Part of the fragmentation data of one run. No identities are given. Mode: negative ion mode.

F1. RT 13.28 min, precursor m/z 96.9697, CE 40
78.959/100.0;78.967/29.1;96.970/10.6

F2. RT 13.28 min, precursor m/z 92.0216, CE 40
60.967/8.0;74.991/24.2;75.990/100.0;75.994/16.6;92.021/13.5

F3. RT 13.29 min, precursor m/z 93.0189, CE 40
65.040/95.3;73.011/38.3;74.991/100.0;76.988/52.1

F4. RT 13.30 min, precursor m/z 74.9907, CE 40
59.967/100.0;73.030/5.3;74.991/81.2;74.994/38.1

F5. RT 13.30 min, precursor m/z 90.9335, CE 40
59.967/6.8;74.991/100.0;90.933/7.7

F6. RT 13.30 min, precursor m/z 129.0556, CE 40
53.524/81.6;60.688/96.2;71.972/100.0

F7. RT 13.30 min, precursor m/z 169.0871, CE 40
125.097/100.0;169.086/12.4

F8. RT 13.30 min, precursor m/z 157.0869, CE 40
78.959/100.0

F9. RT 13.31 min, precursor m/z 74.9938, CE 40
59.967/100.0;74.991/81.8;74.994/41.9

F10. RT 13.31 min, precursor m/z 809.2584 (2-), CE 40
124.040/20.9;134.792/24.4;149.114/22.7;162.056/43.1;168.030/50.8;169.098/45.1;184.073/62.2;231.342/23.8;266.113/22.4;281.126/74.1;616.286/24.9;742.264/52.7;751.268/71.8;760.276/100.0;769.277/61.2;791.253/28.9;800.253/70.0;800.428/23.4;809.253/59.8

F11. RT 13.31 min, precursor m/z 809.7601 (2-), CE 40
114.019/37.0;127.051/45.2;162.056/35.0;168.030/77.7;169.098/56.8;184.073/87.5;216.068/33.4;266.116/47.4;281.126/97.1;304.239/65.5;304.279/59.5;742.754/39.0;751.265/38.7;751.765/67.8;760.274/57.2;760.775/100.0;769.272/57.2;769.779/93.5;791.243/50.4;791.750/38.2;800.753/61.2;809.759/52.9

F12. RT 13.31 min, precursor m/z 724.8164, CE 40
78.959/16.4;156.946/51.4;174.957/90.5;221.055/7.5;258.882/15.8;276.895/12.2;327.695/8.3;336.870/35.2;350.919/8.4;354.881/12.6;372.893/100.0

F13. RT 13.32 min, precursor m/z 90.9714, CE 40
59.967/6.4;74.991/100.0

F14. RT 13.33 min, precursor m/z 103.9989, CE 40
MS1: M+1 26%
59.679/86.8;61.713/91.8;63.830/83.3;72.341/100.0;84.188/91.4

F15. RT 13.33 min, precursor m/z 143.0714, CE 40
61.213/100.0;103.818/93.4;130.434/86.0

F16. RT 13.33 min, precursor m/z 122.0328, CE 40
61.014/54.6;94.030/100.0;122.034/59.1

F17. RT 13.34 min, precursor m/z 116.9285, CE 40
58.912/5.6;63.724/5.7;66.849/5.4;93.578/6.0;100.926/100.0;101.224/6.0;101.631/5.8

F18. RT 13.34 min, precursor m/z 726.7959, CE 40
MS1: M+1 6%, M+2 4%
78.959/5.0;156.947/11.8;276.890/8.5;278.869/19.0;304.246/4.6;338.860/7.2;356.856/40.6;374.867/100.0;550.834/14.8

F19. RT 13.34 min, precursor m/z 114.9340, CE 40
71.050/18.8;97.931/41.2;114.934/100.0

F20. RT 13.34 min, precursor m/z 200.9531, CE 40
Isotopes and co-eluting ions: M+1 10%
78.959/16.0;156.946/98.9;182.943/5.1;200.953/100.0

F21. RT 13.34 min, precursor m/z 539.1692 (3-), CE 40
119.651/43.2;139.838/44.5;158.781/53.6;168.030/100.0;240.939/53.5;524.735/54.7;821.866/49.3

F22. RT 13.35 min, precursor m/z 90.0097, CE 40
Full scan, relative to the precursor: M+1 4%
88.998/0.6;89.925/0.6;90.010/100.0

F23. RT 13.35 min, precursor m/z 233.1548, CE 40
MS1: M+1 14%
78.959/10.5;233.155/100.0

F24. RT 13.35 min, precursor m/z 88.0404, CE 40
78.959/48.5;80.963/46.4;88.040/100.0

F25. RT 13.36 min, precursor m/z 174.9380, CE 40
78.959/46.7;156.946/100.0

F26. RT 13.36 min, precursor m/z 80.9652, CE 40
78.959/43.2;80.965/100.0

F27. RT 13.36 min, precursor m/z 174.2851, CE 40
78.959/40.9;156.946/100.0

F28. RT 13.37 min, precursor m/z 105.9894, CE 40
59.996/100.0;78.959/24.8;105.990/9.9

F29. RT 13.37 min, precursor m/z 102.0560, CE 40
61.261/55.8;63.415/50.7;80.566/55.1;102.057/100.0

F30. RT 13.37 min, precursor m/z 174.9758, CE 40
78.959/46.0;156.946/100.0

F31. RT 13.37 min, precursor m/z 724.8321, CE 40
78.959/13.1;90.079/7.9;107.032/7.3;145.895/8.1;156.946/69.1;166.100/9.0;171.171/7.3;174.957/81.2;258.884/13.2;266.191/8.6;336.870/21.7;354.880/22.9;372.894/100.0;377.772/8.3;548.850/8.8

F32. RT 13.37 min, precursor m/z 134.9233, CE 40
89.029/81.8;107.050/100.0

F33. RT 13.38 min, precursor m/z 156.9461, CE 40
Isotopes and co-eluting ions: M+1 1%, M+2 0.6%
78.959/100.0;156.946/77.2

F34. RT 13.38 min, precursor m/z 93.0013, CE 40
65.040/100.0;73.012/40.0;74.991/88.4;76.988/62.7;93.001/28.0

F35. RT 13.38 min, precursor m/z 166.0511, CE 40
68.996/4.0;79.957/51.8;80.965/3.6;136.053/6.1;150.010/4.7;166.054/100.0

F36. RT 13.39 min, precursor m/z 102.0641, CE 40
73.030/40.1;75.947/38.2;102.064/100.0

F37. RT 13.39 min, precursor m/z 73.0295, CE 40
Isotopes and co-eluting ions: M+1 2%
71.391/1.0;73.029/100.0

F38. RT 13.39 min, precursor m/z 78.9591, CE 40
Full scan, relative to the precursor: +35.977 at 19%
78.919/2.0;78.959/100.0

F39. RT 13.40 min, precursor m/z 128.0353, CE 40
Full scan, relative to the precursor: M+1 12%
50.198/26.6;53.000/25.0;65.727/28.0;73.496/23.5;79.369/29.6;80.760/25.9;128.035/100.0

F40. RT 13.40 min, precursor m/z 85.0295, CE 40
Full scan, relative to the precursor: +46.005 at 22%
64.726/22.7;85.029/100.0

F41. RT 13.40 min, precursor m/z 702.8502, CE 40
63.942/9.3;156.946/55.0;174.957/100.0;265.713/8.5;350.921/43.3

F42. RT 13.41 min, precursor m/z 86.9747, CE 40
78.959/100.0

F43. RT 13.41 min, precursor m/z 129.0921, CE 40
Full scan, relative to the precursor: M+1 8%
73.306/10.0;89.720/10.4;110.431/11.2;111.735/8.2;129.092/100.0

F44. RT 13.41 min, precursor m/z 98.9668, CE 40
53.182/89.4;75.692/94.3;77.003/100.0

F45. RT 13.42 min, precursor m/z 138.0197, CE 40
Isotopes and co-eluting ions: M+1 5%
94.460/32.6;95.078/40.9;109.025/100.0

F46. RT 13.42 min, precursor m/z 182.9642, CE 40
90.924/100.0;123.009/69.0;139.112/33.9;153.007/59.8

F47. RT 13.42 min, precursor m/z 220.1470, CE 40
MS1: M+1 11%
148.053/7.0;205.123/29.7;220.147/100.0

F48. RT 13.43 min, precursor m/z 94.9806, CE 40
50.607/4.6;53.906/4.1;77.970/100.0

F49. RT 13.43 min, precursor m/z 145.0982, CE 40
52.704/25.6;72.781/28.6;85.444/22.9;115.476/25.5;145.099/100.0

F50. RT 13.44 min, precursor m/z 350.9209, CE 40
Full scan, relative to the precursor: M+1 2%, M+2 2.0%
78.959/18.8;156.946/78.9;174.957/100.0

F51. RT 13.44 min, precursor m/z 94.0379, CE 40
66.035/6.5;66.043/2.4;76.970/9.7;94.038/100.0

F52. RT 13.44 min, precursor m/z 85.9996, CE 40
67.767/10.2;78.369/9.3;86.000/100.0

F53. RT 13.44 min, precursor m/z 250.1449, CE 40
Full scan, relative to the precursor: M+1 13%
78.959/15.4;130.034/1.8;178.051/7.7;179.058/3.4;216.851/5.5;217.848/4.0;218.119/3.6;221.250/2.1;231.874/15.5;232.872/4.4;250.145/100.0

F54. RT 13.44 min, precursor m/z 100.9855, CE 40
50.318/89.3;58.398/76.3;72.020/91.3;90.057/91.7;94.375/100.0

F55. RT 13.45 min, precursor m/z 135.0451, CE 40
107.051/66.9;135.045/100.0

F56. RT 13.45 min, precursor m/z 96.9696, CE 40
78.959/100.0;78.967/34.2;96.970/14.4

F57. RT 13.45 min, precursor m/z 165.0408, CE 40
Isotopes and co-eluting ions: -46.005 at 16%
74.991/11.0;91.022/4.3;121.030/18.4;149.010/100.0;165.041/20.0

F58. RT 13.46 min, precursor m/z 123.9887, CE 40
78.959/100.0;96.046/90.6

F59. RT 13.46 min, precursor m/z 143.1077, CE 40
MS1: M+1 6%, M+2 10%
71.323/90.4;88.195/100.0

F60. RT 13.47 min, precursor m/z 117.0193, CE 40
99.926/100.0

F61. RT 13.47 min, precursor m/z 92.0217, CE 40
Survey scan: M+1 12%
59.967/7.6;60.967/10.3;63.931/6.0;74.013/6.7;74.991/27.0;75.990/100.0;75.994/20.2;82.001/7.1;92.021/8.0

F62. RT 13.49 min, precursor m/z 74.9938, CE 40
59.967/100.0;73.030/5.6;74.990/96.8;74.994/40.6

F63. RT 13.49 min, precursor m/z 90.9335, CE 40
59.967/5.9;74.991/100.0;90.933/6.7

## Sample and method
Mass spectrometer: Thermo Q Exactive HF-X Orbitrap
Run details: method: negative ion data-dependent MS/MS; run type: pooled QC; material: Blood (serum); chromatography: HILIC; SeQuant ZIC- pHILIC (150 x 2.1mm,5um)
Project: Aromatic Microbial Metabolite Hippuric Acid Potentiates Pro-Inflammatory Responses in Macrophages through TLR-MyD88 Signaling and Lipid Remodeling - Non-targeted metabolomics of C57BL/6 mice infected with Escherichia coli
